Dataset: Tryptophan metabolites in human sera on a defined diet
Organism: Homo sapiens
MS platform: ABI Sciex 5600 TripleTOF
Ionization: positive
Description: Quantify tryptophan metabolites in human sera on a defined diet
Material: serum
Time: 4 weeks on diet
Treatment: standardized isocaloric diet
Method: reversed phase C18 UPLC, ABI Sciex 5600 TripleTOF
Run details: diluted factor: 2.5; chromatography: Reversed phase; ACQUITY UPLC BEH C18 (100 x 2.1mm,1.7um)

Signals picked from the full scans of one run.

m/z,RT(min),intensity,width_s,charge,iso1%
182.098,4.07,1.6e2,11,-,-
142.101,4.07,9.0e1,37,-,-
229.118,4.07,6.9e1,16,-,-
163.128,4.07,6.4e1,28,-,-
367.341,4.07,6.2e1,18,-,-
108.970,4.07,3.8e1,14,-,-
155.085,4.10,8.1e2,7,-,-
137.073,4.10,7.1e2,14,-,-
118.097,4.10,6.4e2,55,-,-
133.078,4.10,6.4e2,14,-,-
241.279,4.10,5.3e2,11,-,-
213.134,4.10,5.3e2,11,-,-
115.974,4.10,4.9e2,57,-,-
81.077,4.10,4.5e2,11,-,-
79.060,4.10,3.7e2,11,-,-
140.106,4.10,3.6e2,64,-,-
110.069,4.10,3.4e2,39,-,-
93.077,4.10,3.3e2,14,-,-
111.091,4.10,2.8e2,14,-,-
122.107,4.10,2.5e2,14,-,-
109.074,4.10,2.4e2,11,-,-
172.115,4.10,2.0e2,14,-,-
190.128,4.10,1.8e2,16,-,-
102.963,4.10,1.7e2,9,-,-
108.090,4.10,1.6e2,25,-,-
147.126,4.10,1.4e2,14,-,-
69.038,4.10,1.3e2,21,-,-
138.067,4.10,9.0e1,14,-,-
102.062,4.10,7.7e1,16,-,-
216.000,4.14,3.4e2,14,-,-
87.050,4.14,3.2e2,14,-,-
81.942,4.14,4.2e1,28,-,-
160.112,4.18,6.5e1,23,-,-
153.106,4.26,3.0e2,9,-,-
211.117,4.26,2.5e2,11,-,-
234.011,4.26,9.3e1,18,-,-
371.362,4.26,9.0e1,21,-,-
212.120,4.26,8.4e1,11,-,-
223.934,4.26,8.4e1,25,-,-
141.082,4.26,5.0e1,9,-,-
83.946,4.26,4.6e1,11,-,-
187.978,4.30,4.1e1,16,-,-
111.090,4.33,6.7e2,9,-,-
305.195,4.33,3.7e2,12,-,-
173.098,4.33,3.6e2,9,-,-
283.210,4.33,1.7e2,12,-,-
75.951,4.33,4.9e1,37,-,-
201.028,4.37,8.0e1,16,-,-
107.058,4.41,1.6e2,11,-,-
199.120,4.41,8.0e1,16,-,-
202.975,4.41,7.5e1,23,-,-
192.970,4.41,5.9e1,16,-,-
255.261,4.41,5.1e1,21,-,-
139.021,4.45,2.8e2,14,-,-
169.107,4.45,1.8e2,14,-,-
161.032,4.45,1.7e2,11,-,-
140.999,4.45,1.6e2,18,-,-
126.972,4.45,1.4e2,18,-,-
246.046,4.45,1.0e2,12,-,-
148.109,4.45,6.2e1,25,-,-
185.005,4.45,6.1e1,14,-,-
116.938,4.45,5.1e1,23,-,-
137.108,4.49,3.3e2,14,-,-
155.121,4.49,2.7e2,25,-,-
216.148,4.49,1.3e2,25,-,-
119.098,4.49,1.2e2,16,-,-
167.088,4.49,1.1e2,12,-,-
207.159,4.49,4.1e1,9,-,-
125.108,4.53,8.2e2,7,-,-
143.120,4.53,5.1e2,9,-,-
107.095,4.53,2.5e2,11,-,-
115.096,4.53,9.6e1,21,-,-
100.120,4.53,9.5e1,16,-,-
140.973,4.53,9.2e1,21,-,-
170.098,4.53,9.0e1,16,-,-
221.142,4.53,8.1e1,18,-,-
127.986,4.53,5.4e1,11,-,-
116.985,4.56,8.5e1,46,-,-
104.018,4.56,5.6e1,21,-,-
198.132,4.60,2.8e2,7,-,-
182.981,4.60,1.2e2,9,-,-
115.951,4.60,1.1e2,25,-,-
219.920,4.60,1.0e2,30,-,-
196.933,4.60,9.0e1,25,-,-
218.954,4.60,7.5e1,32,-,-
55.010,4.64,2.4e2,11,-,-
253.210,4.64,8.6e1,48,-,-
94.073,4.64,8.0e1,30,-,-
186.134,4.64,6.4e1,30,-,-
132.975,4.64,4.8e1,18,-,-
177.109,4.68,1.0e3,14,-,-
352.355,4.68,9.2e2,23,-,-
98.969,4.68,6.8e2,41,-,-
175.136,4.68,5.7e2,9,-,-
335.168,4.68,4.9e2,12,-,-
353.360,4.68,4.7e2,16,-,-
193.104,4.68,4.5e2,14,-,-
208.966,4.68,4.3e2,53,-,-
391.331,4.68,4.2e2,14,1,29
202.165,4.68,4.0e2,12,-,-
99.976,4.68,3.7e2,44,-,-
149.107,4.68,3.7e2,21,-,-
84.966,4.68,3.5e2,34,-,-
173.096,4.68,3.5e2,11,-,-
465.505,4.68,3.4e2,16,-,-
289.158,4.68,3.2e2,16,-,-
241.279,4.68,3.1e2,18,-,-
125.108,4.68,3.1e2,11,-,-
157.982,4.68,3.0e2,23,-,-
225.283,4.68,3.0e2,14,-,-
129.081,4.68,2.8e2,25,-,-
156.982,4.68,2.7e2,51,-,-
128.982,4.68,2.6e2,28,-,-
117.969,4.68,2.5e2,32,-,-
245.914,4.68,2.5e2,16,-,-
73.950,4.68,2.4e2,23,-,-
107.094,4.68,2.2e2,9,-,-
145.968,4.68,2.2e2,34,-,-
371.362,4.68,2.0e2,25,-,-
235.119,4.68,1.9e2,14,-,-
185.136,4.68,1.9e2,14,-,-
87.950,4.68,1.8e2,23,-,-
138.069,4.68,1.8e2,14,-,-
383.343,4.68,1.8e2,16,-,-
90.514,4.68,1.8e2,21,-,-
172.996,4.68,1.8e2,18,-,-
126.104,4.68,1.7e2,12,-,-
158.096,4.68,1.6e2,14,-,-
197.136,4.68,1.6e2,18,-,-
369.394,4.68,1.6e2,14,-,-
188.092,4.68,1.6e2,18,-,-
127.088,4.68,1.5e2,21,-,-
126.067,4.68,1.4e2,48,-,-
241.912,4.68,1.4e2,11,-,-
86.103,4.68,1.4e2,11,-,-
165.077,4.68,1.4e2,25,-,-
371.147,4.68,1.4e2,57,-,-
270.311,4.68,1.4e2,32,-,-
120.092,4.68,1.4e2,18,-,-
113.070,4.68,1.3e2,30,-,-
327.117,4.68,1.3e2,9,-,-
172.059,4.68,1.2e2,21,-,-
135.939,4.68,1.1e2,25,-,-
381.325,4.68,1.1e2,21,-,-
141.082,4.68,1.1e2,7,-,-
91.511,4.68,1.1e2,12,-,-
168.082,4.68,1.1e2,28,-,-
355.154,4.68,1.1e2,14,-,-
125.998,4.68,1.0e2,18,-,-
98.070,4.68,9.7e1,32,-,-
148.948,4.68,9.4e1,18,-,-
136.125,4.68,8.4e1,30,-,-
82.019,4.68,8.4e1,9,-,-
131.943,4.68,8.3e1,18,-,-
118.950,4.68,7.9e1,18,-,-
220.136,4.72,2.4e2,32,-,-
236.194,4.72,1.5e2,30,-,-
242.163,4.72,1.4e2,14,-,-
244.182,4.72,1.3e2,14,-,-
384.349,4.72,1.2e2,51,-,-
167.122,4.72,1.1e2,16,-,-
209.141,4.72,8.6e1,21,-,-
239.265,4.72,8.2e1,23,-,-
154.104,4.72,7.5e1,28,-,-
237.966,4.72,6.1e1,28,-,-
184.151,4.72,5.9e1,41,-,-
111.127,4.72,5.3e1,25,-,-
224.151,4.76,2.7e2,14,-,-
279.127,4.76,2.7e2,34,-,-
227.156,4.76,2.3e2,23,-,-
203.074,4.76,1.9e2,32,-,-
172.116,4.76,1.6e2,23,-,-
171.015,4.76,1.2e2,28,-,-
303.920,4.76,1.1e2,18,-,-
195.971,4.76,8.5e1,18,-,-
147.127,4.76,8.3e1,32,-,-
223.085,4.76,8.3e1,23,-,-
135.130,4.76,7.6e1,25,-,-
221.175,4.76,7.5e1,32,-,-
68.998,4.76,5.6e1,106,-,-
99.088,4.76,4.6e1,32,-,-
84.953,4.76,4.4e1,18,-,-
351.345,4.79,1.2e2,25,-,-
367.344,4.79,8.9e1,21,-,-
355.113,4.79,8.5e1,30,-,-
184.905,4.79,6.1e1,37,-,-
77.044,4.79,5.3e1,21,-,-
245.163,4.83,7.7e2,11,-,-
236.965,4.83,3.5e2,28,-,-
144.116,4.83,2.2e2,18,-,-
225.984,4.83,1.9e2,16,-,-
138.991,4.83,1.8e2,28,-,-
275.920,4.83,1.8e2,32,-,-
167.088,4.83,1.6e2,21,-,-
187.080,4.83,1.5e2,34,-,-
173.149,4.83,1.4e2,11,-,-
113.116,4.83,1.3e2,21,-,-
218.130,4.83,1.1e2,25,-,-
212.907,4.83,1.1e2,16,-,-
243.911,4.83,9.4e1,37,-,-
168.119,4.83,9.0e1,11,-,-
191.956,4.83,8.9e1,51,-,-
179.125,4.83,8.3e1,44,-,-
138.001,4.83,7.9e1,32,-,-
111.976,4.83,5.1e1,14,-,-
223.119,4.87,1.2e2,23,-,-
283.210,4.87,6.0e1,18,-,-
130.062,4.91,4.1e2,11,-,-
213.137,4.91,1.5e2,23,-,-
140.001,4.91,8.1e1,30,-,-
118.948,4.91,7.5e1,18,-,-
125.977,4.91,6.2e1,16,-,-
221.179,4.91,5.7e1,21,-,-
126.975,4.95,3.7e2,80,-,-
313.180,4.95,2.7e2,30,-,-
258.918,4.95,1.9e2,28,-,-
358.245,4.95,1.9e2,34,-,-
267.154,4.95,1.4e2,9,-,-
262.887,4.95,1.2e2,18,-,-
193.141,4.95,1.1e2,39,-,-
104.017,4.95,1.1e2,37,-,-
327.117,4.95,1.0e2,34,-,-
149.073,4.95,9.4e1,21,-,-
81.076,4.95,7.9e1,9,-,-
115.096,4.95,7.9e1,16,-,-
258.127,4.95,7.0e1,9,-,-
129.983,4.95,6.7e1,41,-,-
236.152,4.95,6.5e1,18,-,-
169.103,4.99,1.0e3,7,-,-
123.092,4.99,7.1e2,7,-,-
151.090,4.99,6.3e2,7,-,-
258.048,4.99,4.1e2,21,-,-
139.089,5.02,2.7e2,7,-,-
137.075,5.02,1.4e2,34,-,-
133.942,5.02,7.5e1,85,-,-
163.128,5.02,6.2e1,14,-,-
155.017,5.02,6.1e1,16,-,-
157.114,5.02,5.8e1,14,-,-
214.167,5.06,4.8e2,9,-,-
111.054,5.06,2.9e2,23,-,-
129.067,5.06,2.2e2,21,-,-
221.140,5.06,7.2e1,41,-,-
166.104,5.14,3.6e2,14,-,-
155.099,5.14,8.5e1,23,-,-
70.997,5.14,7.8e1,30,-,-
74.065,5.14,6.6e1,18,-,-
108.055,5.14,6.1e1,21,-,-
85.002,5.14,5.3e1,21,-,-
79.005,5.14,4.8e1,30,-,-
190.070,5.22,4.9e2,7,-,-
194.096,5.22,4.7e2,11,-,-
197.145,5.22,9.2e1,14,-,-
116.081,5.22,6.9e1,23,-,-
215.149,5.25,5.6e2,11,1,23
113.973,5.25,5.4e2,23,-,-
141.972,5.25,5.3e2,14,-,-
101.068,5.25,4.9e2,18,-,-
465.505,5.25,4.9e2,18,-,-
143.973,5.25,4.5e2,11,-,-
159.980,5.25,3.9e2,16,-,-
122.108,5.25,3.8e2,14,-,-
341.134,5.25,3.6e2,11,-,-
265.136,5.25,3.5e2,7,-,-
129.081,5.25,3.5e2,11,-,-
371.365,5.25,3.1e2,16,-,-
130.062,5.25,3.0e2,14,-,-
205.109,5.25,2.9e2,14,-,-
225.137,5.25,2.7e2,9,-,-
175.996,5.25,2.3e2,11,-,-
203.075,5.25,2.3e2,7,-,-
99.054,5.25,2.2e2,11,-,-
110.070,5.25,2.2e2,34,-,-
139.125,5.25,2.1e2,14,-,-
130.097,5.25,2.0e2,11,-,-
128.082,5.25,2.0e2,18,-,-
98.992,5.25,1.9e2,14,-,-
113.044,5.25,1.8e2,16,-,-
234.008,5.25,1.8e2,23,-,-
167.125,5.25,1.7e2,7,-,-
163.093,5.25,1.6e2,7,-,-
138.994,5.25,1.5e2,18,-,-
172.010,5.25,1.5e2,21,-,-
144.079,5.25,1.4e2,14,-,-
61.011,5.25,1.4e2,53,-,-
195.141,5.25,1.3e2,23,-,-
150.142,5.25,1.2e2,7,-,-
132.115,5.25,1.1e2,55,-,-
112.086,5.25,1.0e2,23,-,-
182.980,5.25,8.7e1,16,-,-
98.069,5.25,8.0e1,44,-,-
158.170,5.25,6.1e1,11,-,-
183.122,5.29,6.4e2,7,1,18
137.109,5.29,3.1e2,9,-,-
217.884,5.29,9.4e1,16,-,-
156.119,5.29,9.1e1,32,-,-
177.073,5.29,8.7e1,28,-,-
99.956,5.29,8.2e1,28,-,-
143.048,5.29,8.0e1,23,-,-
173.979,5.29,3.7e1,18,-,-
167.088,5.37,9.4e1,14,-,-
202.129,5.37,8.8e1,25,-,-
152.085,5.37,8.4e1,62,-,-
258.049,5.41,1.0e3,11,-,-
95.093,5.41,7.3e2,9,-,-
141.105,5.41,6.7e2,9,-,-
289.197,5.41,5.8e2,14,-,-
145.063,5.41,3.3e2,9,-,-
243.151,5.41,3.3e2,21,-,-
105.079,5.41,3.0e2,18,-,-
81.076,5.41,2.7e2,9,-,-
267.213,5.41,1.9e2,14,-,-
211.119,5.48,9.7e1,16,-,-
155.085,5.48,7.4e1,28,-,-
137.072,5.52,1.0e2,21,-,-
160.975,5.52,8.6e1,25,-,-
174.071,5.52,8.2e1,11,-,-
154.105,5.52,7.6e1,25,-,-
218.133,5.52,6.7e1,11,-,-
186.132,5.52,5.4e1,11,-,-
123.092,5.56,8.5e2,11,-,-
151.090,5.56,6.8e2,14,-,-
187.116,5.56,5.3e2,14,-,-
91.061,5.56,4.3e2,9,-,-
81.076,5.56,3.3e2,11,-,-
93.077,5.56,3.1e2,16,-,-
100.084,5.56,1.7e2,11,-,-
100.120,5.56,1.7e2,16,-,-
214.166,5.56,1.2e2,16,-,-
67.059,5.56,1.2e2,16,-,-
131.131,5.56,4.9e1,25,-,-
303.178,5.60,1.3e2,9,-,-
220.156,5.64,1.5e2,14,-,-
149.074,5.64,1.2e2,14,-,-
314.185,5.64,8.6e1,21,-,-
172.118,5.64,6.1e1,23,-,-
211.167,5.67,1.0e3,16,-,-
303.920,5.67,1.4e2,28,-,-
265.136,5.67,1.2e2,12,-,-
336.172,5.67,1.2e2,25,-,-
261.162,5.67,1.1e2,12,-,-
162.015,5.67,1.1e2,7,-,-
153.069,5.67,1.0e2,14,-,-
221.106,5.67,9.9e1,14,-,-
255.158,5.67,9.5e1,14,-,-
138.994,5.67,9.2e1,28,-,-
223.157,5.67,7.9e1,71,-,-
271.146,5.75,5.8e2,11,-,-
213.137,5.75,2.1e2,16,-,-
191.088,5.75,8.3e1,21,-,-
139.124,5.79,7.7e2,9,-,-
182.101,5.79,1.4e2,18,-,-
262.888,5.79,1.4e2,23,-,-
171.165,5.79,1.2e2,11,-,-
193.940,5.79,1.1e2,14,-,-
237.198,5.79,1.1e2,9,-,-
243.915,5.79,1.1e2,25,-,-
128.080,5.79,1.0e2,14,-,-
113.116,5.79,9.5e1,28,-,-
165.082,5.79,8.2e1,28,-,-
178.141,5.79,7.2e1,21,-,-
272.215,5.79,6.8e1,16,-,-
253.134,5.79,6.6e1,25,-,-
75.950,5.79,5.8e1,14,-,-
236.965,5.83,3.1e2,18,-,-
217.884,5.83,8.8e1,16,-,-
221.144,5.83,7.7e1,14,-,-
118.949,5.83,6.8e1,41,-,-
212.906,5.83,6.7e1,16,-,-
172.011,5.83,6.2e1,25,-,-
85.001,5.83,5.3e1,18,-,-
116.082,5.83,4.7e1,11,-,-
72.086,5.83,4.2e1,16,-,-
123.092,5.87,9.8e2,9,-,-
181.103,5.87,7.6e2,14,-,-
352.356,5.87,6.5e2,16,-,-
353.360,5.87,4.2e2,11,-,-
259.180,5.87,4.0e2,21,-,-
216.147,5.87,3.3e2,14,-,-
190.954,5.87,3.2e2,25,-,-
157.982,5.87,2.7e2,21,-,-
238.171,5.87,2.7e2,16,-,-
356.307,5.87,2.6e2,11,-,-
127.051,5.87,2.5e2,14,-,-
279.189,5.87,2.3e2,16,-,-
239.116,5.87,2.3e2,14,-,-
140.082,5.87,2.3e2,16,-,-
234.117,5.87,2.3e2,21,-,-
163.128,5.87,2.2e2,16,-,-
187.078,5.87,2.0e2,21,-,-
383.346,5.87,2.0e2,11,-,-
142.980,5.87,2.0e2,21,-,-
161.028,5.87,1.9e2,14,-,-
108.090,5.87,1.7e2,16,-,-
300.177,5.87,1.7e2,11,-,-
258.916,5.87,1.6e2,37,-,-
172.995,5.87,1.5e2,25,-,-
200.095,5.87,1.3e2,18,-,-
135.958,5.87,1.3e2,18,-,-
225.983,5.87,1.3e2,11,-,-
104.016,5.87,1.2e2,16,-,-
